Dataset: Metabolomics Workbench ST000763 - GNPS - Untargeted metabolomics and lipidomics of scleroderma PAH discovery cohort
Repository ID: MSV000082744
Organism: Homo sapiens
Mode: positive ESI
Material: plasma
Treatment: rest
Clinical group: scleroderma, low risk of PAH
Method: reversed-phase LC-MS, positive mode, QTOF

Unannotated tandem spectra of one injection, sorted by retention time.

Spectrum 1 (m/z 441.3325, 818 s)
88.114 100
383.312 55
354.211 40
102.129 20
380.956 8
198.990 8
321.208 6
89.117 6
381.192 6
261.023 6

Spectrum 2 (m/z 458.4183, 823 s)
88.113 100
458.419 78
398.296 20
441.323 4
102.129 2
315.185 2

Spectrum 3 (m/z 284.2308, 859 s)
88.113 100
284.232 63
199.181 14
197.129 8
267.137 8
201.160 8
239.148 5
183.110 5
242.149 4
102.129 4

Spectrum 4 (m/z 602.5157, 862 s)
602.515 100
88.113 43
525.216 3
217.120 1

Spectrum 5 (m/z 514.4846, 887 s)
514.481 100
88.113 71
413.267 64
436.823 7
436.836 6
497.459 5
452.895 5
456.221 5
128.952 4
454.843 3

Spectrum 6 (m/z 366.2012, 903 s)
279.092 100
88.113 77
366.198 34
201.045 10
331.253 4
223.106 2

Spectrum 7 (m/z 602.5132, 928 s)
602.513 100
88.113 46
525.214 3
385.323 2
217.122 1

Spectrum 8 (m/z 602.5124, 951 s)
602.517 100
88.114 47
441.387 3
217.119 3
537.259 2
384.317 2
585.333 2
440.381 2
524.825 2
284.972 1

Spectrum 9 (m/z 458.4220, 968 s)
88.113 100
458.419 85
398.294 26
441.320 7
173.041 4
375.178 4
102.128 3
285.172 3
286.167 3
315.177 3

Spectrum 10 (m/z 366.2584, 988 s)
279.092 100
88.113 69
366.261 24
201.045 10
331.253 4
223.109 3
279.180 2

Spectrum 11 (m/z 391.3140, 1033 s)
149.023 100
167.033 14
279.159 8
71.088 3
261.147 3
113.133 3
57.073 2

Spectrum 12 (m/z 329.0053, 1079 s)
329.005 100
98.985 94
252.996 42
174.992 41
250.999 23
176.988 19
102.131 9
88.113 7
270.141 7
312.172 5

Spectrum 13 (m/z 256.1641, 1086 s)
239.140 100
163.075 57
127.086 28
105.035 17
214.154 15
85.040 8
154.976 8
84.083 7
173.126 7
133.085 6

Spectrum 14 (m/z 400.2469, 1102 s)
88.113 100
400.247 63
271.154 16
383.279 14
339.970 8
383.175 4
88.076 3
209.123 3
121.067 2
383.313 2
